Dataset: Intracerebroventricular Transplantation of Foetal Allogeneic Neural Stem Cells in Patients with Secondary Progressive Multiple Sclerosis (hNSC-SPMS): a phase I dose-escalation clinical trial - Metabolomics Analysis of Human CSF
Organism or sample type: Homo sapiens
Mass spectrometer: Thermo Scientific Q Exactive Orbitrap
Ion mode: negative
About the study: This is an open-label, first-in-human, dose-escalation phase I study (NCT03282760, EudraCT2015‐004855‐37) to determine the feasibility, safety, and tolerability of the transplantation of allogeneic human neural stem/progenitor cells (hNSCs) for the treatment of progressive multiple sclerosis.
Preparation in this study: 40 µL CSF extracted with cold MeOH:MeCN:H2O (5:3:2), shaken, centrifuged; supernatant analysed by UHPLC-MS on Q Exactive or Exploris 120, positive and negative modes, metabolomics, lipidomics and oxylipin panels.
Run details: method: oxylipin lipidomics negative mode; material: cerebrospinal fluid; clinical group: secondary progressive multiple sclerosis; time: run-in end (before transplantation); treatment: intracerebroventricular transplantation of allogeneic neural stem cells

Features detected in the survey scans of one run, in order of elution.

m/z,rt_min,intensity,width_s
485.0201,4.70,4.8e4,2
394.1753,4.70,3.6e4,8
383.1429,4.70,3.6e4,8
144.0655,4.70,2.3e4,19
367.2452,4.70,2.3e4,10
165.0658,4.70,2.1e4,9
259.1191,4.71,4.2e4,2
461.1587,4.71,2.7e4,4
389.0411,4.71,5.5e4,6
493.0697,4.72,1.6e5,2
393.1719,4.72,1.6e5,9
483.0409,4.72,3.7e4,3
361.1669,4.72,3.4e4,3
327.2543,4.72,2.8e4,3
653.3016,4.73,3.3e4,3
509.1004,4.74,3.2e4,3
499.0721,4.75,4.4e4,3
165.2610,4.75,4.0e4,4
223.3752,4.75,2.4e4,4
164.8209,4.75,2.0e4,2
333.1380,4.76,3.7e4,4
379.1435,4.76,2.7e4,3
379.2684,4.76,2.3e4,18
451.0228,4.76,3.1e4,3
295.0317,4.76,2.7e4,2
559.0388,4.76,2.6e4,2
271.2280,4.77,1.1e5,3
659.1183,4.78,1.6e5,2
525.0410,4.78,9.7e4,2
649.0891,4.78,5.8e4,2
434.9911,4.78,3.4e4,2
585.4490,4.78,2.7e4,2
595.1008,4.78,2.5e4,3
571.0464,4.78,2.4e4,2
613.1132,4.78,2.3e4,2
159.0085,4.78,2.3e4,2
376.0421,4.78,2.3e4,3
561.0177,4.78,2.1e4,2
635.4257,4.78,5.0e4,3
583.0288,4.78,3.2e4,2
627.4954,4.78,2.4e4,3
493.1240,4.79,1.5e5,2
451.0410,4.79,2.0e4,1
331.0526,4.80,2.8e5,2
685.1159,4.80,7.5e4,2
471.0801,4.80,3.5e4,1
315.0389,4.80,3.3e4,1
313.0424,4.80,2.2e5,2
407.0861,4.80,1.9e5,2
443.0627,4.80,5.7e4,2
477.0748,4.80,5.5e4,1
743.1400,4.80,4.9e4,2
340.2033,4.80,4.3e4,4
613.0758,4.81,2.3e5,3
527.0203,4.81,1.4e5,2
505.0515,4.81,9.6e4,2
103.0386,4.82,1.9e5,35
307.0346,4.82,1.3e5,4
433.0115,4.82,1.2e5,2
210.0659,4.82,3.2e5,3
118.9611,4.82,2.6e5,2
137.0263,4.82,1.9e5,3
242.0385,4.82,1.4e5,5
139.0059,4.82,9.2e4,6
192.9804,4.82,8.2e4,2
169.0336,4.83,1.9e5,3
284.0851,4.83,1.8e5,3
282.9947,4.83,1.8e5,5
285.0823,4.83,1.5e5,3
565.1634,4.83,1.4e5,3
152.9671,4.83,1.3e5,2
147.0291,4.83,1.3e5,3
207.0868,4.83,1.3e5,3
431.0326,4.83,1.1e5,5
299.0511,4.83,9.3e4,5
221.0484,4.83,2.1e5,3
287.0615,4.83,1.5e5,3
224.6751,4.83,1.3e5,4
133.9847,4.83,1.2e5,2
109.0394,4.83,7.7e4,50
503.0669,4.84,1.9e5,2
286.0650,4.84,1.8e5,3
168.0188,4.84,1.4e5,2
552.1488,4.84,1.2e5,3
271.0128,4.84,3.0e5,2
377.0387,4.84,2.5e5,3
446.0845,4.84,2.3e5,3
239.6695,4.84,1.6e5,4
593.4533,4.84,1.2e5,5
165.8155,4.84,8.0e4,2
373.7964,4.85,1.2e5,2
443.0299,4.85,1.1e5,2
729.1787,4.85,1.1e5,3
293.1798,4.85,9.7e4,1
150.0661,4.85,8.8e4,2
523.0617,4.85,8.6e4,3
106.0397,4.85,8.0e4,14
660.0276,4.86,9.4e4,3
180.9722,4.86,7.8e4,2
447.3326,4.86,6.9e4,2
157.0973,4.86,3.5e4,14
117.0544,4.86,1.7e5,50
505.0518,4.86,1.2e5,3
614.0767,4.86,7.9e4,2
171.1018,4.86,7.9e4,25
257.1753,4.86,6.6e4,3
185.1176,4.86,5.8e4,13
154.0863,4.86,5.6e4,14
423.0740,4.87,1.7e5,2
659.0272,4.87,9.3e4,2
269.0340,4.87,6.8e4,2
659.0814,4.87,6.3e4,1
615.0750,4.87,5.9e4,2
316.0574,4.87,3.9e4,3
101.9324,4.87,3.6e4,12
168.0187,4.87,3.2e4,3
315.0580,4.87,2.0e5,5
223.1229,4.87,5.7e4,2
173.0810,4.87,4.0e4,14
135.0441,4.87,2.8e4,20
657.1582,4.88,7.5e4,15
249.1492,4.88,7.2e4,2
299.2589,4.88,7.1e4,2
213.1491,4.88,6.1e4,24
743.1402,4.88,4.4e4,6
586.9874,4.88,4.1e4,3
218.9822,4.88,4.0e4,11
201.0375,4.88,3.8e4,14
587.9888,4.88,3.0e4,1
524.0618,4.88,2.5e4,2
112.0391,4.88,2.2e4,14
392.0737,4.88,2.1e4,3
653.3016,4.89,3.7e4,2
512.2370,4.89,2.9e4,24
157.0497,4.89,2.2e4,2
569.0673,4.89,2.0e4,4
226.0064,4.89,2.0e5,3
223.3792,4.89,1.6e5,1
239.4493,4.89,1.2e5,1
123.0551,4.89,5.2e4,25
429.2972,4.89,4.0e4,2
173.1174,4.89,3.9e4,15
208.9757,4.89,3.9e4,3
118.9256,4.89,2.5e4,15
124.0392,4.89,2.4e4,23
160.9727,4.89,2.3e4,2
588.9848,4.89,2.0e4,2
483.0408,4.90,9.2e4,2
509.0643,4.90,3.4e4,1
162.0188,4.90,2.7e4,23
204.9400,4.90,2.2e4,23
216.1237,4.90,3.7e4,24
169.0973,4.90,2.7e4,23
134.8934,4.90,2.5e4,5
194.0815,4.90,2.2e4,7
559.0381,4.90,2.1e4,3
257.2122,4.91,2.5e4,3
595.1214,4.91,2.3e4,16
597.0809,4.91,1.9e5,2
137.0262,4.91,4.1e4,1
164.9264,4.91,2.5e4,17
134.0348,4.91,2.4e4,23
566.3461,4.92,4.1e4,3
337.2057,4.93,9.6e4,3
369.3009,4.93,5.4e4,3
467.1235,4.93,6.4e4,5
160.8917,4.93,3.8e4,14
141.0658,4.93,3.4e4,25
301.0057,4.94,3.0e5,3
509.1005,4.94,3.0e5,3
499.0721,4.94,2.9e5,3
540.3308,4.94,2.9e5,3
419.0508,4.94,2.2e5,3
441.0327,4.94,1.8e5,3
343.0527,4.94,1.6e5,3
228.9658,4.94,1.0e5,3
635.0367,4.94,6.7e4,2
302.0048,4.94,4.8e4,2
347.0113,4.94,4.0e4,2
491.0902,4.94,3.9e4,2
667.0477,4.94,3.7e4,3
303.0025,4.94,3.6e4,3
608.3181,4.94,3.5e4,3
480.3088,4.94,3.1e4,2
337.2154,4.94,3.1e4,2
418.9591,4.94,2.9e4,3
530.3017,4.94,2.9e4,3
373.7964,4.94,2.8e4,2
503.0666,4.94,2.6e4,2
567.1425,4.94,2.5e4,3
526.0907,4.94,2.5e4,2
527.0201,4.94,2.1e4,5
759.0441,4.94,2.0e4,3
645.0660,4.95,1.9e5,3
347.2440,4.95,1.1e5,2
553.1273,4.95,1.0e5,3
222.6836,4.95,6.5e4,5
509.0081,4.95,6.1e4,2
271.0131,4.95,5.8e4,3
341.2063,4.95,3.8e4,6
689.0921,4.95,2.3e4,1
714.0537,4.95,2.1e4,2
713.0535,4.95,2.1e4,2
409.1358,4.95,2.1e4,4
583.0289,4.96,8.3e4,3
341.2698,4.96,2.6e4,3
655.0687,4.96,2.2e4,6
407.1874,4.97,1.1e5,8
485.0376,4.97,1.0e5,3
647.1083,4.97,3.8e4,2
635.4255,4.97,4.9e4,3
627.4955,4.97,3.1e4,3
270.2155,4.97,2.8e4,6
397.1584,4.97,2.7e4,6
585.4487,4.97,2.1e4,4
162.8925,4.99,5.3e4,25
633.0577,4.99,2.9e4,2
303.9887,4.99,2.4e4,23
597.0809,5.00,1.7e5,3
423.0741,5.00,1.4e5,3
381.2318,5.00,5.8e4,3
643.0864,5.00,5.7e4,3
307.1951,5.00,5.0e4,3
472.3280,5.00,4.4e4,3
309.0836,5.00,2.1e4,3
463.0956,5.01,3.1e5,3
343.0527,5.01,2.4e5,3
499.0722,5.01,2.3e5,3
441.0327,5.01,1.9e5,3
228.9658,5.01,1.5e5,3
553.1272,5.01,8.5e4,3
302.0049,5.01,7.7e4,3
377.0383,5.01,5.2e4,3
303.0024,5.01,4.0e4,3
727.4432,5.01,3.6e4,2
359.0105,5.01,3.4e4,10
389.0590,5.01,2.7e4,2
526.0912,5.01,2.3e4,2
271.0132,5.02,8.5e4,3
347.0114,5.02,5.3e4,3
229.9651,5.02,2.8e4,2
167.0816,5.02,2.5e4,22
289.9369,5.02,2.4e4,20
114.9328,5.02,2.2e4,23
255.2329,5.02,2.2e5,5
347.2440,5.02,1.3e5,2
544.3857,5.02,1.1e5,3
224.0321,5.02,1.1e5,5
283.2644,5.02,1.1e5,4
337.2151,5.02,4.7e4,3
199.1333,5.02,4.1e4,25
446.1610,5.02,3.9e4,3
506.0513,5.02,3.3e4,4
452.2785,5.02,2.9e4,2
281.2488,5.02,2.4e4,4
238.9315,5.02,2.3e4,4
506.3252,5.02,2.2e4,2
566.3466,5.03,3.0e5,2
226.0064,5.03,2.6e5,4
227.0040,5.03,1.7e5,6
483.0408,5.03,1.7e5,5
431.0326,5.03,8.6e4,3
593.4539,5.03,7.8e4,4
463.2340,5.03,7.4e4,24
299.2017,5.03,6.7e4,2
227.2013,5.03,6.3e4,3
323.2205,5.03,5.4e4,3
451.0590,5.03,4.8e4,2
146.9223,5.03,3.8e4,6
208.9757,5.03,3.6e4,6
121.0394,5.03,3.5e4,14
634.3344,5.03,3.5e4,2
255.1963,5.03,3.3e4,23
425.2580,5.03,3.0e4,3
299.0509,5.03,2.8e4,3
351.2518,5.03,2.6e4,5
556.3177,5.03,2.5e4,2
393.1047,5.03,2.4e4,7
201.1127,5.03,2.4e4,17
469.2841,5.03,2.3e4,2
647.1099,5.04,2.6e5,2
613.0752,5.04,7.7e4,3
653.4063,5.04,6.7e4,2
674.1290,5.04,3.4e4,2
233.0280,5.04,3.3e4,2
159.0085,5.04,3.2e4,3
116.9196,5.04,3.2e4,13
291.0161,5.04,3.0e4,3
429.2859,5.04,2.8e4,3
317.0545,5.04,2.3e4,5
701.1652,5.04,2.0e4,3
509.1005,5.04,1.4e5,3
307.0472,5.04,7.6e4,2
511.0985,5.04,4.2e4,3
356.1868,5.04,2.3e4,3
569.0677,5.05,1.6e5,3
559.0388,5.05,5.4e4,2
611.1330,5.05,2.5e4,3
187.1333,5.05,2.2e4,23
433.0119,5.06,6.2e4,6
451.0227,5.06,2.9e4,2
342.2651,5.06,2.6e4,2
537.0958,5.08,6.0e4,3
502.3752,5.08,4.4e4,3
508.0308,5.08,3.1e4,4
597.0811,5.09,1.1e5,3
643.0865,5.09,2.3e4,2
232.9244,5.10,2.1e5,3
274.9718,5.10,1.3e5,3
699.0767,5.10,1.3e5,5
507.0019,5.10,1.1e5,3
653.0867,5.10,9.5e4,4
531.3176,5.10,8.1e4,3
561.0570,5.10,6.2e4,3
471.0251,5.10,2.9e4,2
643.0583,5.10,2.6e4,3
234.9213,5.10,2.3e4,2
268.9425,5.10,2.2e4,2
358.9932,5.10,2.1e4,9
453.0366,5.11,2.9e5,3
347.0113,5.11,2.3e5,3
539.0935,5.11,2.2e5,3
671.1001,5.11,2.1e5,3
602.0892,5.11,1.8e5,3
465.0561,5.11,1.4e5,3
731.0670,5.11,1.0e5,3
491.0905,5.11,1.0e5,3
305.9636,5.11,9.6e4,3
393.0168,5.11,6.8e4,3
306.9610,5.11,6.7e4,3
564.3446,5.11,5.6e4,2
539.0123,5.11,4.4e4,4
527.0206,5.11,4.1e4,3
641.0168,5.11,3.7e4,4
533.0056,5.11,3.4e4,3
700.9826,5.11,3.3e4,3
607.0003,5.11,2.8e4,3
642.0171,5.11,2.8e4,2
639.1281,5.11,2.7e4,4
275.9712,5.11,2.5e4,2
637.0678,5.11,2.4e4,2
578.9982,5.11,2.1e4,1
624.1082,5.11,2.1e4,3
478.2939,5.11,2.1e4,3
509.0110,5.11,3.1e5,3
418.9591,5.11,1.4e5,3
350.9698,5.11,1.3e5,3
643.1412,5.11,7.4e4,3
581.0478,5.11,5.9e4,3
499.0436,5.11,5.7e4,3
589.0702,5.11,4.8e4,3
448.0458,5.11,4.5e4,2
317.0187,5.11,3.8e4,3
638.1256,5.11,3.2e4,3
490.9981,5.11,2.8e4,3
185.0812,5.11,2.4e4,23
689.0922,5.11,2.4e4,4
165.0658,5.11,2.0e4,18
635.0372,5.12,1.9e5,3
645.0661,5.12,1.6e5,3
667.0482,5.12,1.1e5,3
623.1261,5.12,8.6e4,4
240.0635,5.12,7.4e4,3
627.1092,5.12,5.4e4,3
508.0021,5.12,4.1e4,3
233.9240,5.12,3.6e4,3
389.0583,5.12,3.5e4,3
615.1099,5.12,3.3e4,3
525.0416,5.12,3.1e4,7
713.0534,5.12,2.9e4,2
164.8182,5.12,2.9e4,4
576.9977,5.12,2.6e4,3
643.0154,5.12,2.5e4,2
278.9300,5.12,2.3e4,2
315.0581,5.12,1.5e5,3
647.1094,5.12,1.1e5,3
701.4274,5.12,6.7e4,2
725.3234,5.12,5.1e4,3
698.2871,5.12,3.5e4,2
316.0572,5.12,3.2e4,3
739.3391,5.12,3.0e4,2
691.3986,5.12,2.9e4,2
611.1333,5.12,2.8e4,3
612.1343,5.12,2.4e4,2
659.0274,5.13,1.5e5,3
649.1076,5.13,7.7e4,3
223.3753,5.13,5.5e4,4
165.2611,5.13,3.8e4,4
701.1652,5.13,3.3e4,3
238.6719,5.13,2.6e4,4
759.0428,5.13,2.3e4,2
222.6833,5.14,3.2e4,8
415.1469,5.14,3.0e4,3
373.0631,5.14,1.2e5,3
369.1411,5.14,7.7e4,3
583.2566,5.15,2.0e5,3
333.1382,5.15,7.4e4,2
581.2409,5.15,3.1e4,2
257.2123,5.15,2.2e4,3
605.2387,5.15,3.4e4,3
